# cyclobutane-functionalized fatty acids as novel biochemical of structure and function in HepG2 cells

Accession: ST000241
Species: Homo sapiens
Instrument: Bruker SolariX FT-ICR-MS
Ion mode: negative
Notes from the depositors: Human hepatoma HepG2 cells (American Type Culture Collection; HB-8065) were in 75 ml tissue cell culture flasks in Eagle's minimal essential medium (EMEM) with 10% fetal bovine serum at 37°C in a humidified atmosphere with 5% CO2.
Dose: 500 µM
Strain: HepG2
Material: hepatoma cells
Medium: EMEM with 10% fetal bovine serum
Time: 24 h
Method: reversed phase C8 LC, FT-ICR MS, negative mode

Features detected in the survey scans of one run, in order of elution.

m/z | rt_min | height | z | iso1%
692.620 | 27.15 | 1.2e5 | - | -
843.654 | 27.15 | 1.1e5 | - | -
384.273 | 27.15 | 7.0e4 | - | -
776.544 | 27.17 | 1.1e5 | - | -
1020.813 | 27.17 | 8.9e4 | - | -
384.286 | 27.18 | 1.3e5 | - | -
842.649 | 27.18 | 1.2e5 | - | -
840.553 | 27.20 | 1.3e5 | - | -
223.036 | 27.20 | 5.6e4 | - | -
926.666 | 27.21 | 1.4e5 | - | -
991.816 | 27.23 | 1.4e5 | - | -
952.680 | 27.23 | 1.2e5 | - | -
330.622 | 27.24 | 1.1e5 | 3 | 69
859.667 | 27.24 | 8.2e4 | - | -
985.738 | 27.26 | 9.6e4 | - | -
981.097 | 27.27 | 1.2e5 | - | -
769.511 | 27.29 | 9.9e4 | - | -
815.543 | 27.33 | 1.2e5 | - | -
893.711 | 27.33 | 9.6e4 | - | -
1003.706 | 27.35 | 1.3e5 | - | -
726.527 | 27.39 | 1.1e5 | - | -
1044.817 | 27.42 | 1.1e5 | 1 | 91
1055.772 | 27.43 | 1.0e5 | - | -
943.732 | 27.45 | 1.4e5 | - | -
1019.757 | 27.45 | 1.2e5 | - | -
1097.717 | 27.46 | 1.1e5 | - | -
964.760 | 27.48 | 9.0e4 | - | -
957.696 | 27.49 | 1.4e5 | - | -
944.734 | 27.52 | 1.0e5 | - | -
786.507 | 27.55 | 1.2e5 | - | -
1007.718 | 27.55 | 1.1e5 | - | -
258.858 | 27.57 | 8.5e4 | - | -
317.922 | 27.58 | 5.8e4 | - | -
776.544 | 27.61 | 1.2e5 | - | -
720.634 | 27.63 | 1.3e5 | - | -
1036.732 | 27.63 | 1.1e5 | - | -
1021.773 | 27.67 | 1.4e5 | - | -
306.600 | 27.69 | 8.9e4 | - | -
967.706 | 27.70 | 1.2e5 | 1 | 89
1035.728 | 27.72 | 1.2e5 | - | -
812.522 | 27.78 | 1.4e5 | - | -
892.708 | 27.81 | 1.3e5 | - | -
960.719 | 27.82 | 1.2e5 | - | -
321.277 | 27.82 | 7.3e4 | - | -
745.522 | 27.84 | 1.2e5 | - | -
933.748 | 27.85 | 1.4e5 | - | -
1011.738 | 27.87 | 1.1e5 | - | -
936.722 | 27.87 | 9.8e4 | - | -
318.594 | 27.87 | 7.6e4 | - | -
770.533 | 27.90 | 9.7e4 | - | -
1682.226 | 27.91 | 1.4e5 | - | -
919.708 | 27.91 | 1.1e5 | - | -
778.552 | 27.91 | 1.1e5 | - | -
671.067 | 27.93 | 1.4e5 | - | -
998.710 | 27.93 | 1.1e5 | - | -
1007.704 | 27.93 | 9.5e4 | - | -
718.466 | 27.94 | 1.1e5 | - | -
807.575 | 27.94 | 1.0e5 | - | -
752.541 | 27.94 | 9.8e4 | - | -
719.560 | 27.96 | 1.4e5 | - | -
812.521 | 27.96 | 1.4e5 | - | -
1593.210 | 27.97 | 1.3e5 | - | -
248.528 | 27.97 | 1.0e5 | - | -
372.285 | 27.97 | 7.1e4 | - | -
359.265 | 28.00 | 1.3e5 | 2 | 49
143.715 | 28.02 | 1.0e5 | - | -
249.198 | 28.05 | 6.2e4 | - | -
720.512 | 28.06 | 1.3e5 | - | -
981.098 | 28.06 | 1.3e5 | - | -
959.761 | 28.08 | 1.0e5 | - | -
324.618 | 28.08 | 8.6e4 | - | -
947.805 | 28.09 | 1.3e5 | - | -
307.272 | 28.09 | 9.9e4 | - | -
473.908 | 28.09 | 5.9e4 | - | -
973.748 | 28.11 | 1.4e5 | - | -
719.562 | 28.11 | 1.2e5 | - | -
922.726 | 28.11 | 8.0e4 | - | -
1403.930 | 28.12 | 1.1e5 | - | -
1143.762 | 28.12 | 1.1e5 | - | -
507.506 | 28.15 | 1.3e5 | - | -
962.737 | 28.15 | 1.0e5 | - | -
831.573 | 28.20 | 1.2e5 | - | -
921.723 | 28.24 | 1.1e5 | - | -
829.558 | 28.24 | 1.1e5 | - | -
1036.768 | 28.27 | 9.2e4 | - | -
1002.810 | 28.32 | 1.4e5 | - | -
671.067 | 28.32 | 8.3e4 | - | -
904.697 | 28.35 | 1.3e5 | - | -
296.593 | 28.46 | 8.3e4 | - | -
828.085 | 28.52 | 8.3e4 | - | -
443.878 | 28.54 | 1.2e5 | - | -
877.680 | 28.58 | 1.0e5 | - | -
892.493 | 28.61 | 1.4e5 | - | -
745.541 | 28.66 | 9.9e4 | - | -
830.570 | 28.67 | 1.2e5 | - | -
927.737 | 28.72 | 1.1e5 | - | -
953.752 | 28.73 | 1.1e5 | - | -
973.777 | 28.73 | 7.2e4 | - | -
1029.835 | 28.75 | 1.2e5 | - | -
805.559 | 28.75 | 1.1e5 | - | -
